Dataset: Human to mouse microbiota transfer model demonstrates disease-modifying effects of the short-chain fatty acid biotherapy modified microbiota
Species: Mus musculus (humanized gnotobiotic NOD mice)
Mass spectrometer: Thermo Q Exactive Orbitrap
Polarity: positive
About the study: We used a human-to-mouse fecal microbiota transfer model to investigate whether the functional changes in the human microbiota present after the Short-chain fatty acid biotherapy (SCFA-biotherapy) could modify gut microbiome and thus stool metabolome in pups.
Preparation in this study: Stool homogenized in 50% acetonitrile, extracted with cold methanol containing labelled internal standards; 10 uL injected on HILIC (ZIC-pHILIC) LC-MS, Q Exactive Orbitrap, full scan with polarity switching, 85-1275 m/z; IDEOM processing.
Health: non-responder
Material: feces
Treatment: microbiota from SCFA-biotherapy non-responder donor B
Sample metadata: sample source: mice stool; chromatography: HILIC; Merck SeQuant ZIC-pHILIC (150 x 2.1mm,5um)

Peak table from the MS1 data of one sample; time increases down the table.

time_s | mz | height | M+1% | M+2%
220 | 514.2920 | 3.8e6 | 36 | -
220 | 256.2640 | 1.8e6 | - | -
220 | 179.1436 | 1.4e6 | - | -
220 | 567.2812 | 1.4e6 | - | -
220 | 530.2869 | 1.2e6 | - | -
220 | 583.3152 | 1.2e6 | - | -
220 | 243.2111 | 1.2e6 | - | -
220 | 394.2612 | 1.1e6 | - | -
220 | 601.3281 | 1.1e6 | - | -
221 | 547.3502 | 5.1e6 | 36 | -
221 | 404.3019 | 4.2e6 | 33 | -
221 | 236.1134 | 3.9e6 | - | -
221 | 123.1170 | 2.0e6 | - | -
221 | 582.3090 | 1.4e6 | - | -
221 | 95.0860 | 1.1e6 | - | -
221 | 539.2905 | 1.1e6 | - | -
222 | 334.2966 | 2.3e6 | - | -
222 | 344.2430 | 1.6e6 | - | -
222 | 443.3184 | 1.4e6 | - | -
222 | 223.0971 | 1.2e6 | - | -
222 | 531.3192 | 1.2e6 | - | -
222 | 563.3119 | 1.1e6 | - | -
222 | 514.3747 | 1.1e6 | - | -
223 | 555.2817 | 2.7e6 | - | -
223 | 199.1699 | 2.1e6 | - | -
223 | 149.0237 | 1.6e6 | - | -
223 | 159.0656 | 1.5e6 | - | -
223 | 457.3335 | 1.4e6 | - | -
223 | 223.1698 | 1.3e6 | - | -
223 | 239.1645 | 1.3e6 | - | -
223 | 177.0553 | 1.3e6 | - | -
223 | 418.2800 | 1.2e6 | - | -
223 | 209.1543 | 1.2e6 | - | -
224 | 703.4115 | 2.5e6 | 38 | -
224 | 501.3071 | 2.3e6 | 27 | -
224 | 476.2394 | 1.7e6 | - | -
224 | 314.2419 | 1.6e6 | - | -
224 | 551.3081 | 1.4e6 | - | -
224 | 318.2731 | 1.3e6 | - | -
225 | 557.2967 | 2.3e6 | - | -
